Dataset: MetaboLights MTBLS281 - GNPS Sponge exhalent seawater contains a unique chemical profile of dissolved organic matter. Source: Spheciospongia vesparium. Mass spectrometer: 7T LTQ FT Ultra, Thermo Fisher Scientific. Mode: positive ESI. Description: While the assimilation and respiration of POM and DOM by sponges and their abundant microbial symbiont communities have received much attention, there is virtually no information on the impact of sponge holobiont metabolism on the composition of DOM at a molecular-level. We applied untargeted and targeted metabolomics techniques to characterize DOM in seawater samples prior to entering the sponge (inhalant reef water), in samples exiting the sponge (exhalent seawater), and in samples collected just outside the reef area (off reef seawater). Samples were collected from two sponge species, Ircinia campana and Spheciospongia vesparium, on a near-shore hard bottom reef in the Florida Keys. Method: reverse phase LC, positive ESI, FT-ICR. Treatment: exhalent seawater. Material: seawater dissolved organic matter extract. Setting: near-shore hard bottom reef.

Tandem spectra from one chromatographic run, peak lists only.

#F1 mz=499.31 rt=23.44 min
ProductMz = 481.161 399.223 482.007 371.239 463.300 453.185 400.266 363.034 455.318 437.033 426.146 433.140 193.036 351.251 299.301 417.113 323.057 312.085 306.136 471.015 317.097 467.390 468.825 327.765 372.282
I = 100.0 46.5 15.3 13.2 13.0 9.7 7.9 7.9 7.2 7.0 6.0 5.9 5.5 5.3 5.2 4.5 4.1 4.0 3.9 3.9 3.6 3.5 3.4 3.3 3.3

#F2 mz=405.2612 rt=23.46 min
ProductMz = 293.082 387.084 369.317 307.281 347.335 388.077 345.246 317.169 325.121 294.277 377.040 170.926 373.017 305.018 259.162 204.986 265.174 384.167 361.074 287.063 359.964 293.712 351.677 299.208 334.207 219.183 202.945 389.150 279.321 207.046 231.268 358.937 289.305 341.260
I = 100.0 84.3 20.0 13.2 13.0 9.9 9.8 9.7 9.2 9.2 7.9 7.4 7.1 7.1 6.8 6.2 6.1 5.9 5.8 5.3 4.9 4.7 4.5 4.4 4.3 3.9 3.7 3.6 3.6 3.5 3.5 3.5 3.2 3.0

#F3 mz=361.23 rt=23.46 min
ProductMz = 343.117 249.203 344.141 304.996 263.052 233.008 300.968 302.316 315.017 331.329 333.323 325.214 297.335 248.285 318.247 303.064 299.204 133.095 319.157 268.897 215.146 257.242 213.141 279.090 352.337 334.107 332.247 234.193 187.171 195.125 329.182 223.166 174.079 289.061 196.076 250.141
I = 100.0 68.4 24.9 13.8 13.6 11.8 10.8 10.7 10.0 9.9 8.8 8.2 7.2 7.2 6.3 6.1 5.7 5.3 4.9 4.6 4.6 4.6 4.5 4.4 4.3 4.2 4.2 4.1 3.8 3.6 3.6 3.6 3.5 3.5 3.5 3.4

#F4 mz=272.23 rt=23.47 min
ProductMz = 254.101 236.173 218.134 212.172 228.150 255.145 198.102 231.101 243.993 213.162 123.951 214.114 202.106 184.159 211.061 245.020
I = 100.0 59.4 11.5 7.8 7.6 7.5 7.0 6.6 6.4 6.1 4.3 3.9 3.7 3.6 3.5 3.4

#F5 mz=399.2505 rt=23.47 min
ProductMz = 300.168 383.048 299.067 382.167 200.018 355.184 199.108 364.198 260.110 287.127 369.241 165.076 387.379 274.063
I = 100.0 58.3 39.8 37.1 15.2 12.6 8.9 5.2 3.9 3.5 3.5 3.4 3.4 3.0

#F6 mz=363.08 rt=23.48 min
ProductMz = 345.046 344.108 317.106 327.213 217.164 250.203 303.126 235.067 249.223 319.148 318.266 305.166 265.222 277.148 273.191 299.212 326.378 333.129 361.244 348.070
I = 100.0 14.8 10.1 8.2 7.9 6.8 6.3 5.5 5.5 5.0 4.8 4.8 4.6 4.6 4.2 4.2 3.9 3.7 3.5 3.2

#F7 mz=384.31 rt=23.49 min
ProductMz = 365.980 367.218 227.057 272.134 348.137 338.280 310.312 355.832 257.031 271.229 275.139 343.082 316.304 326.285 292.880 320.857 325.012 240.268 297.090 138.074 228.215 228.843 354.005 349.058 256.148 294.032 165.005 163.838 322.366 292.150 238.033 200.123 341.130 337.704 191.067 324.184
I = 100.0 60.9 39.7 37.3 27.2 24.1 17.0 16.6 16.1 14.2 12.6 12.1 11.2 10.0 9.6 9.4 9.3 8.6 7.7 6.5 6.5 6.3 6.3 6.2 6.0 5.8 5.7 5.4 5.3 5.0 5.0 4.2 4.1 4.1 4.0 3.8

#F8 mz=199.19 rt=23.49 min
ProductMz = 199.189 180.960 171.054 153.084 93.999 182.036 157.174 82.910 69.979 80.971 110.054 98.041 167.164 83.966 96.968 142.954 139.101 155.115 184.124 82.078 157.967 171.922 128.095 129.091 179.044 86.040 71.085 149.138 96.134 111.005 134.937 140.087 100.856 168.869 138.012
I = 100.0 55.9 11.9 10.5 9.1 8.2 5.6 5.4 4.4 4.4 4.3 4.0 3.9 3.8 3.8 3.8 3.6 3.2 3.2 3.2 3.0 3.0 2.8 2.7 2.6 2.6 2.6 2.6 2.5 2.3 2.2 1.9 1.8 1.8 1.7

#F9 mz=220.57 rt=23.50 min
ProductMz = 202.100 203.054 204.155 176.982 178.958 189.082 161.126 192.168 175.072 178.104 164.958 193.186 205.129 164.132 176.180 206.156 151.078 190.156 163.126 147.158 150.143 137.139 135.826 135.098 162.015 147.971 121.002 217.967 145.003 81.027 180.148 194.083 122.092
I = 100.0 56.6 43.5 34.8 33.9 33.9 31.9 30.4 29.5 26.9 26.7 22.3 22.3 20.7 16.2 14.2 13.3 12.7 12.6 12.5 12.4 10.9 8.8 8.3 8.1 6.4 5.7 5.5 5.4 5.1 4.8 3.8 3.1

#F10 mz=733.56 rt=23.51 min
ProductMz = 715.295 697.017 686.033 669.241 413.300 733.553 716.105 440.891 508.743 496.411 687.697 625.584 689.016 385.169 544.998 371.199 585.250 373.455 534.364 578.025 381.047 635.132 614.122 621.547 431.282 646.296
I = 100.0 26.8 21.9 20.5 18.6 18.1 16.2 14.2 13.3 13.1 11.8 11.7 11.4 9.9 9.2 8.1 7.5 7.4 6.5 6.3 6.0 5.6 5.5 5.4 4.6 3.6

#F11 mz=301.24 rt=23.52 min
ProductMz = 283.033 284.129 255.125 268.868 258.967 265.176 242.791 242.031
I = 100.0 7.4 6.7 6.5 4.7 3.8 3.7 3.1

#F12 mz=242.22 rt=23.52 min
ProductMz = 210.094 192.209 224.039 214.270 182.947 209.173
I = 100.0 39.6 13.4 4.6 3.3 3.2

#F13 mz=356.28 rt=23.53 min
ProductMz = 227.179 338.142 338.931 314.253 274.291 328.038 281.125 278.144 311.012 297.339 258.049 187.091 319.921 257.053 310.347 301.135 163.069 300.118 190.082 266.001 313.304 314.921 347.403 164.900 283.269 346.412 245.285 329.012 312.149 276.224 309.073 293.988 321.034 286.951 213.162 203.174
I = 100.0 68.7 48.9 26.8 13.1 12.9 12.2 9.1 8.1 8.0 6.5 6.0 5.6 5.4 4.8 4.8 4.8 4.5 4.3 4.3 4.2 4.2 4.1 4.1 4.0 3.9 3.9 3.3 3.2 3.2 3.2 3.2 3.1 3.1 3.1 3.0

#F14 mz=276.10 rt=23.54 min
ProductMz = 258.135 230.061 259.162 248.267 216.040 234.105 218.948 173.123 149.028 204.087 179.128 178.124 247.749 231.105 208.193 229.262 177.158 189.238 260.993 220.000 225.010 174.991 189.974 233.208 218.105 163.212 253.817 206.048 193.132 127.038 109.017 202.123 145.907 205.002 232.114
I = 100.0 18.8 18.1 15.1 13.3 12.7 9.2 9.2 8.4 8.0 7.3 6.5 6.3 6.2 5.6 5.5 5.4 5.3 5.2 4.9 4.7 4.6 4.5 4.4 4.2 4.0 3.6 3.5 3.2 3.2 3.1 3.1 3.0 3.0 3.0

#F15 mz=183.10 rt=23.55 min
ProductMz = 164.957 95.013 88.944 141.884 120.929 141.058 166.154
I = 100.0 30.5 26.0 22.3 21.9 8.1 3.1

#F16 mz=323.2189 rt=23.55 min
ProductMz = 305.083 286.942 277.209 268.205 295.225 265.326 259.091 279.171 281.014 267.117 235.090 181.146 281.901 296.360 252.245 237.219 127.031 308.987 292.250 291.191 222.177 306.060 151.197 251.057 269.254 114.991 196.903 194.089 208.910 183.013 106.969 231.185
I = 100.0 27.7 26.1 20.0 16.6 11.1 10.5 10.3 9.3 8.3 8.3 7.9 7.3 6.3 5.2 5.2 5.1 5.0 4.7 4.6 4.5 4.4 4.1 3.9 3.7 3.3 3.2 3.2 3.1 3.1 3.0 3.0

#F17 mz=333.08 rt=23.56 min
ProductMz = 315.094 287.171 305.199 314.156 271.240 288.975 291.201 297.230 257.154 275.045 279.290 188.997 273.242 247.200 298.180 277.318 261.986 245.167 241.238 204.170 151.076 201.203 211.045 255.123 221.068 267.128 292.167 149.169
I = 100.0 18.0 15.2 14.3 11.1 9.8 9.0 8.9 8.2 6.9 5.8 5.5 5.4 4.9 4.4 4.4 4.4 4.3 4.2 4.2 3.8 3.6 3.4 3.4 3.3 3.1 3.1 3.1

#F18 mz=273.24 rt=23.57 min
ProductMz = 255.183 135.147 231.194 175.055 230.213 227.864 237.090 213.155 245.098 203.067 171.091 217.057 214.065 215.097 227.080 258.010 197.201 256.174 114.040 189.092 246.085 104.961 109.080 219.165 229.115 188.005 98.947 202.129
I = 100.0 33.3 18.8 15.7 14.7 14.4 13.8 12.9 10.7 9.4 9.2 8.3 7.9 7.3 6.2 5.5 5.5 5.3 5.1 5.1 4.9 4.4 4.1 4.1 4.0 3.5 3.3 3.1

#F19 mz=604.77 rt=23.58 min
ProductMz = 586.336 587.322 569.110 501.836 561.375 312.744 585.616 545.118 567.403 459.318 562.609 559.400 441.397 334.377 579.113 558.381 495.165 477.935 371.178 413.116 455.152 355.270 491.177 575.951 576.477 399.008 525.338 530.217 573.129 227.862 551.143 588.366 333.095 528.704 317.314 182.086
I = 100.0 83.4 40.1 38.0 29.5 25.1 23.1 22.6 21.8 21.5 21.3 21.0 18.8 18.5 18.3 17.9 17.2 15.8 15.4 15.3 15.0 14.3 14.2 14.1 13.8 13.2 13.2 12.8 12.5 12.2 11.4 11.2 10.9 9.9 9.5 9.3

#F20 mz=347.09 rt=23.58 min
ProductMz = 329.113 219.099 201.148 301.185 311.239 328.197 220.250 275.245 214.042 282.090 291.207 318.341 305.195 319.224 189.215 201.984 315.191 332.869 247.251 314.225 303.211 289.224 293.252 310.283 302.074 286.143 300.033 210.999 244.974 241.291 133.137 207.233 283.087 177.074 290.242 224.237
I = 100.0 99.6 27.6 20.1 17.7 16.9 11.7 8.2 8.0 7.6 7.1 6.6 6.2 5.9 5.7 5.6 5.6 5.5 5.0 5.0 4.9 4.7 4.6 4.6 4.6 4.5 4.5 4.4 4.3 4.1 4.0 3.8 3.6 3.5 3.5 3.5

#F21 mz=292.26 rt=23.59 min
ProductMz = 219.209 274.099 232.116 246.196 275.041 250.164 233.171 265.192 264.123 202.954 164.194 188.178 255.912
I = 100.0 37.4 12.8 7.4 6.9 6.2 4.9 4.6 4.3 4.1 3.4 3.3 3.3

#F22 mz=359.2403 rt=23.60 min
ProductMz = 341.239 323.224 342.191 313.210 309.360 315.241 299.186 316.303 331.273 265.309 340.120 251.180 300.209 214.157 255.947 332.190 187.101 277.103 203.070 287.094 231.024 271.147 314.160 308.777 337.796 257.112 174.945
I = 100.0 19.3 19.0 13.5 10.4 10.0 8.5 8.4 7.9 7.4 6.8 6.5 5.8 5.4 5.2 5.1 5.1 5.0 4.4 4.1 3.9 3.8 3.5 3.2 3.2 3.0 3.0

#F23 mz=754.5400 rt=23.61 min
ProductMz = 695.356 571.536 736.841 626.406 421.238 641.231 658.163 273.308 358.184 670.473 718.595 666.231 675.720 737.693 478.340 445.144 261.111
I = 100.0 18.9 13.2 7.6 7.4 5.1 4.8 4.0 3.9 3.9 3.7 3.6 3.5 3.2 3.1 3.1 3.0

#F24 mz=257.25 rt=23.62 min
ProductMz = 239.225 225.197 240.034 197.030 220.997 229.221 228.183 215.052 212.144 213.093 183.014 216.158 211.187 199.973 187.087 226.244 245.081 201.203 198.861 148.103 242.742 203.235 198.130 123.042 193.158
I = 100.0 23.3 22.7 22.5 19.5 13.4 12.7 12.4 11.8 9.1 8.0 7.3 6.7 5.8 5.6 5.0 4.9 4.8 4.7 4.6 4.5 4.2 3.8 3.5 3.2

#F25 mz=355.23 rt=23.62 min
ProductMz = 337.068 299.271 281.182 313.207 271.069 314.187 239.130 309.383 319.162 327.228 295.168 253.234 336.375 257.297 199.038 337.997 332.299 300.220 330.988 340.384 171.112 308.317 210.979 235.193 255.238 323.038
I = 100.0 70.1 61.6 21.1 20.2 16.8 15.4 14.2 13.5 10.0 9.7 9.2 8.3 7.2 6.0 4.5 4.3 4.2 4.0 3.8 3.7 3.7 3.7 3.6 3.4 3.2

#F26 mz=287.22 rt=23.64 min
ProductMz = 269.123 241.187 259.148 245.055 270.070 227.955 241.965 229.215 250.942 260.287 213.115 255.040 216.132 216.990
I = 100.0 13.7 9.2 6.2 6.0 4.9 4.8 4.2 4.1 4.0 3.6 3.5 3.4 3.1

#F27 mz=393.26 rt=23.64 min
ProductMz = 375.179 264.999 221.069 347.139 357.240 348.968 249.229 203.141 289.145 365.118 383.818 333.219 237.196 329.025 151.176 149.149 191.216 364.264 233.144 219.159 348.176 321.067 277.214 283.221 291.101 251.002 350.135 246.908 315.073 213.129 293.251 384.398 376.326 209.102 189.066 275.115
I = 100.0 91.6 66.3 57.7 20.4 19.2 16.4 16.1 15.4 15.1 12.8 10.5 10.4 10.1 9.9 9.3 9.1 9.1 9.0 8.3 8.1 8.0 7.9 7.8 7.6 7.2 6.2 6.1 5.6 5.4 5.4 5.3 5.2 4.8 4.8 4.7

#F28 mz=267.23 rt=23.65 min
ProductMz = 249.084 231.054 209.266 221.103 239.171 161.095 250.113 225.043 226.079 223.218 175.105 210.973 167.047 252.222 238.250 187.226 202.970 154.889 98.984 185.063 108.959 123.030 206.978 149.115 192.129
I = 100.0 40.3 12.9 11.3 10.4 9.5 9.4 9.1 9.0 7.8 7.7 6.7 5.8 5.4 5.1 4.8 4.8 4.7 4.3 4.1 4.0 3.8 3.7 3.4 3.2

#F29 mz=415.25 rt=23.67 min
ProductMz = 397.176 396.143 387.263 269.201 379.252 277.214 331.163 253.054 372.214 273.201 373.240 300.050 302.144 374.119 351.108 180.177 197.059 306.261 265.332 250.231 386.060 368.095 355.115 398.082 347.217 199.065 266.914 304.140 225.223 358.914 297.234 287.051 371.142 346.374 288.310 355.866
I = 100.0 36.7 24.3 23.2 22.6 16.3 16.1 14.6 14.3 14.2 13.8 12.5 12.5 12.0 11.5 9.6 9.1 9.1 9.1 8.8 8.4 8.3 8.2 8.1 8.1 8.0 7.2 6.9 6.9 6.6 6.6 6.4 6.3 5.5 5.5 5.4

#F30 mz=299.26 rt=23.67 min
ProductMz = 281.115 271.036 253.127 266.931 282.296 258.188 254.076 256.127 239.182 217.230 255.002
I = 100.0 12.9 6.5 5.5 4.9 4.4 4.0 4.0 3.4 3.3 3.1

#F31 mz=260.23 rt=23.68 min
ProductMz = 242.117 243.062 228.147 232.043 215.058 199.979 203.200 217.013 219.103 217.969 168.037 226.171 150.051 214.000 156.162 172.056 184.169 233.032 171.019 178.219 141.065 225.279 204.141 160.092 198.157 190.922 148.141 204.996 123.035 170.154 231.098 185.952 152.061 174.928 243.923 245.165
I = 100.0 72.7 56.8 43.4 41.4 32.5 26.3 26.2 24.8 24.0 22.4 19.7 18.3 17.5 17.5 16.7 16.5 16.4 15.2 12.1 11.6 11.3 10.4 9.7 8.7 7.9 7.7 7.0 6.8 6.8 6.4 6.1 6.1 5.4 5.3 5.3

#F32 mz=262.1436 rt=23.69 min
ProductMz = 206.031 247.036 202.071 203.113 145.962 244.007 248.055 160.085 246.135
I = 100.0 58.1 27.8 11.2 10.0 7.0 4.6 3.9 3.4

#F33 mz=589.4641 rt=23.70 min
ProductMz = 545.225 571.224 459.252 515.316 292.970 313.161 476.962 547.492 533.143 219.165 572.017 553.398 433.234 574.771 295.269
I = 100.0 42.2 22.9 20.3 17.0 15.2 10.2 9.9 6.7 5.2 5.1 3.9 3.6 3.5 3.3

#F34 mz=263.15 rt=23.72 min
ProductMz = 206.076 207.053 247.074 248.059 245.079 203.173 202.045 145.895 245.979 147.094 221.098 204.175 235.060 217.168 160.061 208.032 249.100 230.928
I = 100.0 74.8 48.8 40.8 37.0 29.8 28.1 10.1 8.3 8.1 6.8 6.7 5.8 5.4 5.4 4.2 4.2 3.3

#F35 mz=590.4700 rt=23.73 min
ProductMz = 546.220 572.266 545.206 548.478 294.092 516.449 460.479 313.078 180.954 459.404 220.243 332.069 219.221 573.352 515.277 489.840 478.076 293.172 459.938 203.121 314.248 562.020 300.306 533.127 431.990 237.004 571.203 553.948 431.161 533.631 237.948 543.881 273.726
I = 100.0 65.2 34.5 23.1 13.2 12.8 11.8 9.9 9.7 9.2 8.6 8.5 8.5 7.2 6.5 6.1 5.7 5.4 5.4 4.6 4.3 4.3 4.2 4.2 4.2 3.8 3.7 3.6 3.5 3.4 3.3 3.3 3.0

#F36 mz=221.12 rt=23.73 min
ProductMz = 203.125 161.095 179.085 193.109 204.232 175.046 164.933 178.227 205.911 136.114 202.052 164.079 162.114 150.050 151.079 189.006 179.837 135.058 159.164 191.974 108.955 124.080 194.000 201.126 136.960 138.856 110.147 190.985 122.086 146.138 185.203
I = 100.0 48.2 34.7 28.8 26.8 25.7 23.2 20.1 19.8 18.6 15.6 15.2 14.4 13.0 12.5 10.6 9.4 9.3 9.0 7.7 6.8 5.7 5.3 5.2 5.2 4.9 4.4 3.8 3.3 3.3 3.1

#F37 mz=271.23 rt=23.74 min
ProductMz = 253.059 235.190 217.201 243.122 229.052 225.185 211.152 230.045 171.120 165.035 254.132 197.043 215.013 226.983 207.221 169.013 213.233 109.037 125.103 161.069
I = 100.0 92.5 14.8 13.0 8.5 7.7 6.1 5.3 5.0 4.6 4.6 4.5 4.5 4.4 4.3 4.2 3.9 3.7 3.3 3.0

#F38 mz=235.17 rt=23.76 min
ProductMz = 179.104 217.096 218.065 193.064
I = 100.0 11.3 3.2 3.2

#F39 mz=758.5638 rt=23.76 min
ProductMz = 740.160 722.438 714.437 599.779 525.296 730.363 689.495 538.146 442.395 587.223 741.733 697.314 478.173 672.029 675.286 642.900 627.372 283.038 630.255 704.292 444.292 598.919 390.160 723.359 359.213 604.452 566.210 318.289 363.359 715.137 574.288 641.943 637.640 514.959 483.871
I = 100.0 28.8 25.4 20.1 18.2 16.9 12.9 11.1 10.2 9.7 9.4 9.2 9.2 9.2 9.2 9.0 8.5 7.5 7.4 6.8 6.8 6.6 6.1 5.7 5.6 5.4 5.4 5.3 5.2 4.6 4.5 4.2 4.1 3.6 3.1

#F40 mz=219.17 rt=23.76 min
ProductMz = 203.120 163.046 201.068 177.049 134.980 161.063 202.061 121.012 149.128 159.078 173.142 160.074 175.021 191.087 145.023 118.983 187.234 146.900
I = 100.0 95.2 31.1 24.9 19.9 11.8 9.2 9.1 9.0 7.4 7.2 6.4 6.2 5.8 4.7 4.6 3.8 3.1
